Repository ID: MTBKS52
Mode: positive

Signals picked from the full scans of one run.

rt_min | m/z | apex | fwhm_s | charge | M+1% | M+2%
9.38 | 140.985 | 2.0e1 | 4 | - | - | -
9.38 | 101.084 | 1.3e1 | 6 | - | - | -
9.38 | 144.992 | 9.0e0 | 6 | - | - | -
9.38 | 144.967 | 3.2e0 | 4 | - | - | -
9.39 | 184.993 | 6.6e1 | 3 | - | - | -
9.39 | 117.934 | 7.4e0 | 5 | - | - | -
9.40 | 100.512 | 3.0e1 | 8 | - | - | -
9.40 | 199.988 | 1.7e1 | 4 | - | - | -
9.41 | 139.991 | 2.6e1 | 3 | - | - | -
9.41 | 124.957 | 6.1e0 | 3 | - | - | -
9.42 | 128.957 | 4.7e1 | 7 | - | - | -
9.42 | 182.982 | 3.8e1 | 3 | - | - | -
9.42 | 115.983 | 5.5e0 | 4 | - | - | -
9.43 | 234.955 | 7.8e0 | 4 | - | - | -
9.45 | 111.524 | 3.7e1 | 4 | - | - | -
9.45 | 100.024 | 7.6e0 | 4 | - | - | -
9.45 | 304.885 | 8.5e0 | 6 | - | - | -
9.45 | 111.743 | 3.0e0 | 3 | - | - | -
9.46 | 101.010 | 5.1e0 | 4 | - | - | -
9.47 | 223.988 | 1.3e1 | 3 | - | - | -
9.48 | 128.952 | 4.5e1 | 6 | - | - | -
9.48 | 258.893 | 2.1e1 | 5 | - | - | -
9.48 | 101.071 | 1.7e1 | 5 | - | - | -
9.49 | 141.958 | 5.8e1 | 5 | - | - | -
9.50 | 183.977 | 7.1e0 | 4 | - | - | -
9.50 | 113.964 | 5.4e1 | 3 | - | - | -
9.50 | 124.952 | 5.4e0 | 4 | - | - | -
9.50 | 170.989 | 4.1e0 | 3 | - | - | -
9.51 | 111.520 | 3.0e1 | 4 | - | - | -
9.51 | 119.068 | 7.1e0 | 4 | - | - | -
9.53 | 112.522 | 1.7e1 | 5 | - | - | -
9.54 | 172.974 | 2.5e1 | 4 | - | - | -
9.54 | 171.987 | 2.3e1 | 6 | - | - | -
9.55 | 213.891 | 4.1e0 | 5 | - | - | -
9.56 | 115.962 | 1.2e1 | 3 | - | - | -
9.58 | 190.971 | 8.1e0 | 5 | - | - | -
9.58 | 146.975 | 5.7e0 | 5 | - | - | -
9.58 | 101.006 | 5.1e0 | 4 | - | - | -
9.60 | 184.986 | 6.0e1 | 6 | - | - | -
9.61 | 115.967 | 1.5e1 | 3 | - | - | -
